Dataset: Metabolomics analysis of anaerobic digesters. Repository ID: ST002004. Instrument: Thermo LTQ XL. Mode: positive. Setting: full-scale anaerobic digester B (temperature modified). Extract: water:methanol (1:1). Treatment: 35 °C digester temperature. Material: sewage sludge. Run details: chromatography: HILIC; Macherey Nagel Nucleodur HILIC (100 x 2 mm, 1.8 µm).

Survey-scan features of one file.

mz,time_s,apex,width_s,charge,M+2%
326.065,566,2.5e4,8,-,-
672.332,566,1.4e4,12,-,-
104.106,566,1.3e4,15,-,-
166.085,566,1.1e4,10,-,-
146.093,566,1.0e4,20,-,-
269.100,566,9.7e3,6,-,-
286.119,567,4.3e4,11,-,-
104.992,567,3.8e4,29,-,-
708.361,567,2.2e4,18,-,-
661.867,567,1.9e4,13,-,-
222.004,567,1.8e4,62,-,-
83.060,567,8.8e3,21,-,-
267.172,567,8.5e3,13,-,-
479.275,568,2.6e4,60,-,-
348.052,568,2.3e4,23,-,-
180.978,569,4.6e4,62,-,-
199.038,569,2.6e4,35,-,-
651.905,569,2.0e4,17,-,-
60.044,570,3.7e5,5,-,-
479.309,570,2.1e4,5,-,-
485.950,570,1.0e4,18,-,-
181.028,570,1.7e5,80,1,-
218.033,570,3.8e4,53,-,-
219.133,570,2.5e4,18,-,-
256.964,570,1.9e4,20,-,-
150.058,570,1.8e4,6,-,-
241.049,570,1.2e4,42,-,-
136.940,571,2.5e5,26,-,-
140.001,571,2.1e5,31,-,-
158.012,571,3.2e4,34,-,-
256.973,571,2.5e4,44,-,-
709.948,571,1.7e4,21,-,-
423.162,571,1.6e4,16,-,-
687.936,571,1.5e4,8,-,-
673.918,571,1.3e4,15,2,-
237.090,571,1.0e4,30,-,-
220.075,571,8.2e3,8,-,-
326.067,572,3.4e4,26,-,-
268.097,572,2.6e4,14,-,-
730.374,572,1.7e4,20,-,-
694.346,572,1.5e4,22,-,-
218.943,572,1.4e4,37,-,-
407.188,572,9.8e3,13,-,-
722.387,572,8.7e3,8,-,-
219.017,573,8.1e4,51,-,-
204.141,573,2.2e4,33,-,-
683.880,573,1.6e4,19,2,-
223.074,573,1.1e4,18,-,-
74.096,574,1.4e5,23,-,-
196.952,574,9.8e4,49,-,-
165.109,574,9.4e4,21,-,-
286.120,574,3.6e4,15,-,-
719.910,574,2.7e4,14,2,-
315.031,574,1.7e4,15,-,-
354.941,574,1.6e4,54,-,-
274.176,574,1.0e4,11,-,-
202.969,574,9.9e3,10,-,-
192.141,575,7.0e4,62,1,-
164.107,575,4.4e4,4,-,-
286.107,575,4.3e4,18,-,-
286.105,575,2.9e4,10,-,-
673.417,575,2.4e4,8,-,-
260.044,575,2.2e4,40,-,-
730.876,575,1.7e4,24,-,-
79.991,575,1.5e4,9,-,-
338.967,575,1.3e4,55,-,-
183.047,575,1.2e4,11,-,-
430.301,575,1.1e4,12,-,-
324.992,575,1.1e4,16,-,-
706.395,575,8.5e3,19,-,-
493.650,576,3.1e4,14,-,-
294.929,576,2.1e4,49,-,-
240.999,576,1.9e4,48,-,-
80.993,576,1.3e4,63,-,-
60.044,577,3.6e5,16,-,-
158.996,577,9.3e4,55,-,-
203.138,577,4.2e4,10,-,-
709.445,577,3.2e4,14,-,-
478.974,577,2.0e4,13,-,-
345.170,577,1.4e4,39,-,-
467.187,577,1.3e4,14,-,-
286.098,577,9.2e3,11,-,-
164.097,577,8.6e3,6,-,-
88.075,578,1.1e5,30,-,-
118.086,578,9.0e4,26,-,-
145.108,578,3.1e4,10,-,-
104.992,578,2.8e4,12,-,-
752.388,578,2.1e4,10,2,-
112.895,578,1.8e4,13,-,-
695.430,578,1.7e4,14,-,-
494.319,578,8.9e3,4,-,-
120.966,578,1.1e5,24,-,-
262.981,578,9.4e3,6,-,-
268.103,579,2.5e4,23,-,-
731.459,579,2.3e4,16,-,-
286.098,579,1.2e4,19,-,-
716.358,580,1.5e4,12,-,-
242.087,580,1.2e4,33,-,-
346.051,580,8.9e3,11,-,-
741.923,581,2.1e4,18,1,-
